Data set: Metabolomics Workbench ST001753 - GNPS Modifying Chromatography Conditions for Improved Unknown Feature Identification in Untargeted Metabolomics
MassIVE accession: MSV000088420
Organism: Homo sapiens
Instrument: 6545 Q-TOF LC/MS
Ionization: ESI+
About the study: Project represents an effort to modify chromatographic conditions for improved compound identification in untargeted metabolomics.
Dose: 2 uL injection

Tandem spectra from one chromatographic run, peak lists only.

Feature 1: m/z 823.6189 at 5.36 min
m/z: 823.607; Int: 100 | m/z: 764.530; Int: 29 |
m/z: 764.601; Int: 12 | m/z: 184.073; Int: 10 |
m/z: 98.983; Int: 8 | m/z: 59.059; Int: 6 |
m/z: 130.105; Int: 6 | m/z: 765.531; Int: 6 |
m/z: 806.551; Int: 5 | m/z: 640.583; Int: 5

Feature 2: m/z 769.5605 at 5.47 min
m/z: 769.558; Int: 100 | m/z: 710.486; Int: 35 |
m/z: 184.075; Int: 33 | m/z: 711.497; Int: 8 |
m/z: 519.334; Int: 7 | m/z: 106.085; Int: 7 |
m/z: 185.077; Int: 6 | m/z: 92.057; Int: 6 |
m/z: 705.550; Int: 5 | m/z: 342.077; Int: 3

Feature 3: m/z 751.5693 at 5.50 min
m/z: 184.069; Int: 100 | m/z: 91.055; Int: 73 |
m/z: 185.073; Int: 39 | m/z: 692.496; Int: 15 |
m/z: 662.482; Int: 14 | m/z: 362.279; Int: 9 |
m/z: 703.081; Int: 8 | m/z: 91.078; Int: 8 |
m/z: 693.497; Int: 7 | m/z: 629.472; Int: 4

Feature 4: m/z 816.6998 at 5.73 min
m/z: 184.073; Int: 100 | m/z: 816.703; Int: 32 |
m/z: 185.076; Int: 10 | m/z: 758.567; Int: 9 |
m/z: 186.081; Int: 3 | m/z: 788.194; Int: 3 |
m/z: 124.999; Int: 3 | m/z: 522.349; Int: 3 |
m/z: 607.447; Int: 2 | m/z: 464.321; Int: 2

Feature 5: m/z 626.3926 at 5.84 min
m/z: 568.340; Int: 100 | m/z: 104.107; Int: 23 |
m/z: 569.341; Int: 14 | m/z: 184.074; Int: 8 |
m/z: 550.336; Int: 7 | m/z: 264.188; Int: 2 |
m/z: 145.098; Int: 2 | m/z: 362.084; Int: 2 |
m/z: 71.071; Int: 2 | m/z: 551.323; Int: 1

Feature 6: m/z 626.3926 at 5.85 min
m/z: 568.339; Int: 100 | m/z: 104.107; Int: 19 |
m/z: 569.344; Int: 19 | m/z: 184.072; Int: 14 |
m/z: 550.330; Int: 4 | m/z: 86.096; Int: 3 |
m/z: 138.066; Int: 2 | m/z: 166.057; Int: 2 |
m/z: 171.112; Int: 2 | m/z: 82.078; Int: 2

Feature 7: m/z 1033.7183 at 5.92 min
m/z: 1033.712; Int: 100 | m/z: 510.354; Int: 16 |
m/z: 524.366; Int: 8 | m/z: 184.074; Int: 6 |
m/z: 511.366; Int: 5 | m/z: 535.290; Int: 4 |
m/z: 492.340; Int: 4 | m/z: 558.270; Int: 3 |
m/z: 534.307; Int: 2 | m/z: 182.813; Int: 2

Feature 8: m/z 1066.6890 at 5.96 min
m/z: 1066.685; Int: 100 | m/z: 546.360; Int: 16 |
m/z: 104.105; Int: 13 | m/z: 546.338; Int: 11 |
m/z: 185.075; Int: 8 | m/z: 521.336; Int: 7 |
m/z: 543.324; Int: 4 | m/z: 795.423; Int: 4 |
m/z: 1048.647; Int: 4 | m/z: 243.797; Int: 3

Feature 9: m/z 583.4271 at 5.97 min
m/z: 525.374; Int: 100 | m/z: 524.366; Int: 64 |
m/z: 184.072; Int: 61 | m/z: 89.058; Int: 42 |
m/z: 414.220; Int: 37 | m/z: 191.179; Int: 34 |
m/z: 371.224; Int: 31 | m/z: 104.107; Int: 29 |
m/z: 385.207; Int: 22 | m/z: 526.373; Int: 16

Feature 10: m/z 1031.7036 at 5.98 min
m/z: 536.292; Int: 100 | m/z: 510.354; Int: 58 |
m/z: 99.080; Int: 57 | m/z: 497.338; Int: 36 |
m/z: 613.468; Int: 35 | m/z: 534.293; Int: 27 |
m/z: 511.391; Int: 26 | m/z: 476.213; Int: 25 |
m/z: 535.288; Int: 23 | m/z: 520.346; Int: 22

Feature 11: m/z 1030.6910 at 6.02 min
m/z: 535.299; Int: 100 | m/z: 104.107; Int: 47 |
m/z: 534.295; Int: 46 | m/z: 177.112; Int: 23 |
m/z: 1015.640; Int: 21 | m/z: 1016.669; Int: 13 |
m/z: 536.301; Int: 11 | m/z: 476.213; Int: 7 |
m/z: 105.105; Int: 6 | m/z: 1013.656; Int: 4

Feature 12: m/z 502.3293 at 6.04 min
m/z: 502.333; Int: 100 | m/z: 89.058; Int: 44 |
m/z: 85.099; Int: 39 | m/z: 313.275; Int: 38 |
m/z: 485.339; Int: 28 | m/z: 443.263; Int: 26 |
m/z: 137.056; Int: 14 | m/z: 444.242; Int: 10 |
m/z: 104.103; Int: 9 | m/z: 264.266; Int: 8

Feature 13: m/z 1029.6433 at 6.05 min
m/z: 534.295; Int: 100 | m/z: 534.240; Int: 13 |
m/z: 969.616; Int: 11 | m/z: 535.305; Int: 11 |
m/z: 599.436; Int: 10 | m/z: 475.222; Int: 10 |
m/z: 536.289; Int: 10 | m/z: 520.320; Int: 8 |
m/z: 623.432; Int: 5 | m/z: 496.349; Int: 4

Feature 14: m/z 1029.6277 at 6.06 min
m/z: 1029.624; Int: 100 | m/z: 534.297; Int: 84 |
m/z: 104.105; Int: 17 | m/z: 535.296; Int: 16 |
m/z: 496.330; Int: 14 | m/z: 533.275; Int: 14 |
m/z: 798.549; Int: 13 | m/z: 518.315; Int: 12 |
m/z: 535.207; Int: 7 | m/z: 510.375; Int: 5

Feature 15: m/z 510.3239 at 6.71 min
m/z: 467.250; Int: 100 | m/z: 57.068; Int: 73 |
m/z: 431.321; Int: 61 | m/z: 217.030; Int: 54 |
m/z: 510.323; Int: 53 | m/z: 184.067; Int: 45 |
m/z: 476.200; Int: 45 | m/z: 59.062; Int: 41 |
m/z: 476.383; Int: 38 | m/z: 46.047; Int: 38

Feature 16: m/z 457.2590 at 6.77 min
m/z: 59.060; Int: 100 | m/z: 131.163; Int: 94 |
m/z: 320.155; Int: 55 | m/z: 248.284; Int: 33 |
m/z: 143.102; Int: 22 | m/z: 147.111; Int: 19 |
m/z: 404.153; Int: 12 | m/z: 89.056; Int: 11 |
m/z: 308.217; Int: 10

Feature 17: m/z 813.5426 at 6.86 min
m/z: 628.536; Int: 100 | m/z: 184.074; Int: 91 |
m/z: 629.536; Int: 20 | m/z: 627.521; Int: 15 |
m/z: 813.536; Int: 13 | m/z: 59.061; Int: 11 |
m/z: 478.265; Int: 9 | m/z: 629.020; Int: 7 |
m/z: 60.079; Int: 7 | m/z: 81.069; Int: 6

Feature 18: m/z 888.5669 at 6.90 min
m/z: 628.537; Int: 100 | m/z: 627.535; Int: 19 |
m/z: 629.547; Int: 16 | m/z: 342.308; Int: 12 |
m/z: 341.304; Int: 11 | m/z: 270.228; Int: 3 |
m/z: 888.569; Int: 3 | m/z: 269.226; Int: 3 |
m/z: 362.276; Int: 2 | m/z: 288.241; Int: 2

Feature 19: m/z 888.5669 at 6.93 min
m/z: 628.537; Int: 100 | m/z: 629.549; Int: 39 |
m/z: 627.530; Int: 13 | m/z: 341.304; Int: 10 |
m/z: 342.314; Int: 5 | m/z: 203.177; Int: 3 |
m/z: 246.226; Int: 3 | m/z: 269.221; Int: 3 |
m/z: 888.566; Int: 3 | m/z: 165.160; Int: 2

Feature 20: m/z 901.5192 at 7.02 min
m/z: 901.519; Int: 100 | m/z: 298.993; Int: 19 |
m/z: 554.839; Int: 11 | m/z: 59.060; Int: 10 |
m/z: 175.074; Int: 8 | m/z: 97.063; Int: 7 |
m/z: 371.224; Int: 5 | m/z: 641.499; Int: 5 |
m/z: 604.184; Int: 4 | m/z: 642.495; Int: 3

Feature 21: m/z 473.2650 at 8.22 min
m/z: 59.060; Int: 100 | m/z: 167.067; Int: 10 |
m/z: 353.269; Int: 9 | m/z: 357.153; Int: 9 |
m/z: 325.158; Int: 9 | m/z: 428.183; Int: 5 |
m/z: 267.125; Int: 5 | m/z: 45.044; Int: 4 |
m/z: 181.026; Int: 4 | m/z: 217.121; Int: 3

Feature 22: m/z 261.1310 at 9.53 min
m/z: 261.132; Int: 100 | m/z: 172.002; Int: 20 |
m/z: 216.133; Int: 9

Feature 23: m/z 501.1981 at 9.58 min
m/z: 501.196; Int: 100 | m/z: 59.060; Int: 58 |
m/z: 139.013; Int: 42 | m/z: 484.062; Int: 39 |
m/z: 256.194; Int: 30 | m/z: 214.124; Int: 23 |
m/z: 482.963; Int: 22 | m/z: 213.132; Int: 14 |
m/z: 378.245; Int: 13 | m/z: 442.799; Int: 13

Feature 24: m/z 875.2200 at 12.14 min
m/z: 875.220; Int: 100 | m/z: 650.550; Int: 12 |
m/z: 104.108; Int: 10 | m/z: 280.085; Int: 8 |
m/z: 537.197; Int: 4 | m/z: 272.124; Int: 3 |
m/z: 233.149; Int: 3 | m/z: 618.112; Int: 3 |
m/z: 619.119; Int: 3 | m/z: 296.920; Int: 3

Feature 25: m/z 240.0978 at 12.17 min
m/z: 125.000; Int: 100 | m/z: 181.027; Int: 47 |
m/z: 97.103; Int: 35 | m/z: 89.057; Int: 24 |
m/z: 240.100; Int: 17 | m/z: 44.022; Int: 16 |
m/z: 196.123; Int: 16 | m/z: 45.034; Int: 15 |
m/z: 86.098; Int: 9

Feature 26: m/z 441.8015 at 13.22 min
m/z: 367.803; Int: 100 | m/z: 441.803; Int: 47 |
m/z: 368.797; Int: 27 | m/z: 148.086; Int: 15 |
m/z: 353.139; Int: 10 | m/z: 389.292; Int: 10 |
m/z: 299.919; Int: 8 | m/z: 380.151; Int: 7 |
m/z: 219.803; Int: 5 | m/z: 59.061; Int: 4

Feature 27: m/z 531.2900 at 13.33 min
m/z: 531.288; Int: 100 | m/z: 522.268; Int: 26 |
m/z: 175.120; Int: 13 | m/z: 375.946; Int: 13 |
m/z: 164.932; Int: 12 | m/z: 501.261; Int: 11 |
m/z: 147.100; Int: 11 | m/z: 317.155; Int: 11 |
m/z: 70.063; Int: 10 | m/z: 101.003; Int: 10

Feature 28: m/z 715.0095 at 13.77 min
m/z: 715.007; Int: 100 | m/z: 45.046; Int: 19 |
m/z: 359.000; Int: 16 | m/z: 316.074; Int: 16 |
m/z: 357.000; Int: 13 | m/z: 358.010; Int: 7 |
m/z: 270.240; Int: 5 | m/z: 474.283; Int: 3 |
m/z: 695.044; Int: 2 | m/z: 419.792; Int: 1

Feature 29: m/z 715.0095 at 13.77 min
m/z: 715.010; Int: 100 | m/z: 695.043; Int: 13 |
m/z: 671.048; Int: 11 | m/z: 357.001; Int: 10 |
m/z: 296.989; Int: 9 | m/z: 358.996; Int: 8 |
m/z: 293.111; Int: 7 | m/z: 584.349; Int: 6 |
m/z: 286.065; Int: 6 | m/z: 696.078; Int: 5

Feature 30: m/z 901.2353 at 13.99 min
m/z: 293.098; Int: 100 | m/z: 609.151; Int: 22 |
m/z: 901.244; Int: 13 | m/z: 294.096; Int: 9 |
m/z: 160.057; Int: 4 | m/z: 860.862; Int: 2 |
m/z: 316.071; Int: 2 | m/z: 609.015; Int: 1 |
m/z: 610.731; Int: 1

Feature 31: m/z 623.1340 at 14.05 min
m/z: 331.045; Int: 100 | m/z: 332.049; Int: 31 |
m/z: 623.129; Int: 28 | m/z: 563.640; Int: 18 |
m/z: 293.099; Int: 8 | m/z: 521.046; Int: 5 |
m/z: 580.035; Int: 4 | m/z: 334.904; Int: 1 |
m/z: 332.116; Int: 1 | m/z: 332.144; Int: 1

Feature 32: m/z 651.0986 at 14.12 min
m/z: 651.099; Int: 100 | m/z: 315.062; Int: 14 |
m/z: 129.100; Int: 13 | m/z: 121.084; Int: 10 |
m/z: 442.246; Int: 4 | m/z: 86.096; Int: 4 |
m/z: 590.295; Int: 4 | m/z: 185.103; Int: 3 |
m/z: 199.180; Int: 3 | m/z: 475.515; Int: 2

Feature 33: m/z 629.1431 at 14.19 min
m/z: 337.059; Int: 100 | m/z: 315.080; Int: 21 |
m/z: 111.079; Int: 13 | m/z: 83.084; Int: 7 |
m/z: 338.049; Int: 7 | m/z: 133.087; Int: 7 |
m/z: 622.297; Int: 6 | m/z: 355.304; Int: 5 |
m/z: 285.064; Int: 5 | m/z: 611.344; Int: 5

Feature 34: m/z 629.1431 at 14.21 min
m/z: 337.060; Int: 100 | m/z: 315.080; Int: 37 |
m/z: 415.259; Int: 28 | m/z: 252.130; Int: 18 |
m/z: 541.276; Int: 18 | m/z: 528.251; Int: 16 |
m/z: 540.596; Int: 15 | m/z: 540.943; Int: 11 |
m/z: 133.083; Int: 10 | m/z: 94.076; Int: 10

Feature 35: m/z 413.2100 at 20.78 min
m/z: 45.045; Int: 100 | m/z: 123.042; Int: 70 |
m/z: 109.101; Int: 62 | m/z: 97.051; Int: 44 |
m/z: 220.134; Int: 42 | m/z: 135.073; Int: 32 |
m/z: 83.084; Int: 28 | m/z: 220.093; Int: 24 |
m/z: 177.112; Int: 21 | m/z: 322.070; Int: 21
